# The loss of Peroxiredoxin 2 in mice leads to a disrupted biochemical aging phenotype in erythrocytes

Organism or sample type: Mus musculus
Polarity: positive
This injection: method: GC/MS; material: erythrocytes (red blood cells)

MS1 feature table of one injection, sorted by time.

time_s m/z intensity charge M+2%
971 339.5 7.8e4 - -
972 279.8 7.6e4 - -
972 197.3 6.8e4 - -
972 328.1 7.8e4 - -
972 354.8 1.3e5 - -
972 326.2 1.1e5 - -
972 135.0 1.0e5 - -
972 115.0 7.6e4 - -
973 195.1 7.5e4 - -
973 221.3 1.0e5 - -
973 329.1 7.5e4 - -
973 118.8 6.8e4 - -
973 146.6 2.4e5 - -
973 145.3 6.8e4 - -
973 248.7 8.9e4 - -
974 204.7 1.3e5 - -
974 251.1 1.0e5 - -
974 72.5 3.4e5 - -
974 344.1 7.7e4 - -
974 401.2 6.5e4 - -
974 203.9 9.9e4 - -
974 132.0 7.3e4 - -
974 266.2 9.2e4 - -
975 249.1 1.2e5 - -
975 251.3 7.5e4 - -
975 102.9 7.4e4 - -
975 145.4 6.6e4 - -
976 77.0 8.3e4 - -
976 117.0 1.0e5 - -
976 280.3 1.6e5 - -
976 266.5 9.2e4 - -
976 71.9 8.4e4 - -
976 162.9 7.5e4 - -
976 178.9 7.3e4 - -
976 279.3 7.3e4 - -
976 430.9 7.4e4 - -
977 429.8 7.1e4 - -
977 356.1 8.8e4 - -
977 223.1 7.1e4 - -
977 222.1 7.8e4 - -
977 204.4 7.5e4 - -
977 340.0 7.0e4 - -
978 66.2 6.7e4 - -
978 203.3 8.0e4 - -
978 206.1 3.2e5 - -
978 251.1 9.6e4 - -
978 279.9 8.1e4 - -
979 343.1 1.3e5 - -
979 190.4 1.2e5 - -
979 219.2 9.0e4 - -
979 130.9 8.0e4 - -
979 134.0 1.1e5 - -
979 416.4 7.2e4 - -
979 116.9 6.6e4 - -
980 192.2 1.6e5 - -
980 95.3 7.2e4 - -
980 401.1 6.8e4 - -
980 194.1 6.7e4 - -
980 428.8 1.5e5 - -
980 355.2 1.5e5 - -
980 203.0 7.2e4 - -
980 197.2 7.9e4 - -
980 328.0 6.7e4 - -
981 145.1 1.0e5 - -
981 356.2 9.4e4 - -
981 269.2 8.4e4 - -
981 176.4 7.1e4 - -
981 325.4 1.3e5 - -
981 340.6 2.1e5 - -
981 266.0 6.8e4 - -
981 265.0 1.8e5 - -
981 268.1 1.0e5 - -
981 162.7 6.8e4 - -
982 355.1 2.2e5 - -
982 146.2 1.1e5 - -
982 265.4 8.1e4 - -
982 295.1 6.5e4 - -
982 77.0 9.5e4 - -
982 340.1 9.1e4 - -
982 326.4 6.6e4 - -
982 204.4 9.4e4 - -
982 129.3 8.7e4 - -
983 118.9 1.1e5 - -
983 280.2 1.4e5 - -
983 310.1 1.1e5 - -
983 339.5 7.8e4 - -
983 96.8 9.0e4 - -
983 129.1 2.6e5 - -
983 55.1 1.0e5 - -
983 71.2 8.0e4 - -
983 83.1 7.2e4 - -
983 69.0 6.9e4 - -
983 57.1 6.6e4 - -
984 95.2 9.8e4 - -
984 81.1 8.6e4 - -
984 309.1 7.9e4 - -
984 75.0 2.3e5 - -
984 72.2 1.7e5 - -
984 195.2 9.4e4 - -
984 489.2 8.5e4 1 30
